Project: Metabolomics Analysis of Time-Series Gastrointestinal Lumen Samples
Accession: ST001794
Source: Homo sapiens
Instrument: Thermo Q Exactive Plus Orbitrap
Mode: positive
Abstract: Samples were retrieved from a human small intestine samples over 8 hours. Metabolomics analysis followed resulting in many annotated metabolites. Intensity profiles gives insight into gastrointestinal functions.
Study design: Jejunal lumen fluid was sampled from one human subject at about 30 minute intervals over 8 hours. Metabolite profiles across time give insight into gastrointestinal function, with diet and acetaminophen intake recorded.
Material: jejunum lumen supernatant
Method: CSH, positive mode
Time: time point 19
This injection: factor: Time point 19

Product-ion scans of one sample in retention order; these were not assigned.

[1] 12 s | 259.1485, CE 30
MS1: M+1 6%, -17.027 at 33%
[110.845,89]
[151.902,100]
[211.226,87]

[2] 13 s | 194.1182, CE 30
[98.060,5]
[135.044,40]
[194.120,100]

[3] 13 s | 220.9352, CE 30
[90.977,100]
[111.075,2]

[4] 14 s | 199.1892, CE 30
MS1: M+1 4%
[74.097,1]
[199.189,100]

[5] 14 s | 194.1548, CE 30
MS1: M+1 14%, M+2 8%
[98.060,1]
[135.045,8]
[194.155,100]

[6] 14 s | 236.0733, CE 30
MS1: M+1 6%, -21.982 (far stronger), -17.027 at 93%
[104.071,54]
[115.997,6]
[141.001,35]
[159.960,7]
[219.049,100]
[232.845,7]

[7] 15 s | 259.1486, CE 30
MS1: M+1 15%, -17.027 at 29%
[108.380,93]
[121.173,84]
[165.301,86]
[252.599,90]
[253.816,100]

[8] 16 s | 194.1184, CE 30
[98.060,6]
[135.045,39]
[194.120,100]

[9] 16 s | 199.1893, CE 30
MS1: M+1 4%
[74.097,1]
[100.076,1]
[199.189,100]

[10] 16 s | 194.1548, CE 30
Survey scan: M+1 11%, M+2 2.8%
[98.060,1]
[135.045,6]
[194.155,100]

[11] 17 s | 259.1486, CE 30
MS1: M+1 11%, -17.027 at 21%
[79.160,65]
[132.889,63]
[152.315,68]
[160.534,61]
[194.634,61]
[202.318,100]

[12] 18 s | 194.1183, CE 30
[98.060,6]
[135.044,40]
[194.120,100]

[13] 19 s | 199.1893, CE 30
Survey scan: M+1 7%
[74.097,1]
[199.189,100]

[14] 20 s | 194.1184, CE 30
[98.060,7]
[135.045,40]
[194.120,100]

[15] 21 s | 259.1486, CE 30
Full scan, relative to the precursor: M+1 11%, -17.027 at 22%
[95.484,100]

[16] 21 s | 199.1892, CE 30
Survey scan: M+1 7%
[74.097,1]
[199.189,100]

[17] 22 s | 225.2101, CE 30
[73.532,1]
[88.112,18]
[102.128,100]
[112.689,1]
[202.548,2]

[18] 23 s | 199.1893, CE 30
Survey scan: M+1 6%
[74.097,1]
[80.948,2]
[82.945,1]
[88.112,1]
[181.073,1]
[199.189,100]

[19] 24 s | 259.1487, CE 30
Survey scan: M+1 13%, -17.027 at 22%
[80.948,100]
[82.945,77]
[127.061,16]
[156.048,13]
[198.958,13]

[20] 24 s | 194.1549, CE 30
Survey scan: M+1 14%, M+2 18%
[135.044,5]
[194.155,100]

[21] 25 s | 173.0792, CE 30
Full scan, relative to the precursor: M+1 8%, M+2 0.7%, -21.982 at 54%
[173.079,100]
[173.114,1]

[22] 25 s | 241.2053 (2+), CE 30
[81.070,18]
[84.081,10]
[89.060,10]
[123.117,38]
[133.086,4]
[140.144,14]
[196.126,4]
[241.204,78]
[342.265,100]
[343.268,9]

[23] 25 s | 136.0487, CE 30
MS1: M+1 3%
[136.022,69]
[136.049,100]
[136.061,20]
[136.076,24]

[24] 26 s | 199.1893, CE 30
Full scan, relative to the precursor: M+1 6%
[74.097,1]
[136.121,1]
[153.148,1]
[199.189,100]

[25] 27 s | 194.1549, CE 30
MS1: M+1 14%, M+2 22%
[135.044,7]
[194.155,100]

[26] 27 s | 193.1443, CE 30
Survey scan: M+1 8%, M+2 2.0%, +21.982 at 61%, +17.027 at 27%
[87.044,93]
[117.091,100]
[126.243,10]
[193.141,51]

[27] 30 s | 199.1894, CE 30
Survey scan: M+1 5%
[74.097,1]
[83.086,1]
[84.089,1]
[121.102,1]
[164.153,1]
[199.189,100]

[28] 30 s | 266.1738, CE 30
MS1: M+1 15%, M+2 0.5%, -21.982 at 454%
[197.100,1]
[266.174,100]

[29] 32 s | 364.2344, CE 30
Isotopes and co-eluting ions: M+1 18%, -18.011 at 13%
[70.336,47]
[84.282,52]
[94.148,55]
[155.987,57]
[199.507,100]
[199.525,64]
[240.195,55]

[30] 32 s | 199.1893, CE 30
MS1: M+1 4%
[74.097,1]
[83.086,1]
[199.189,100]
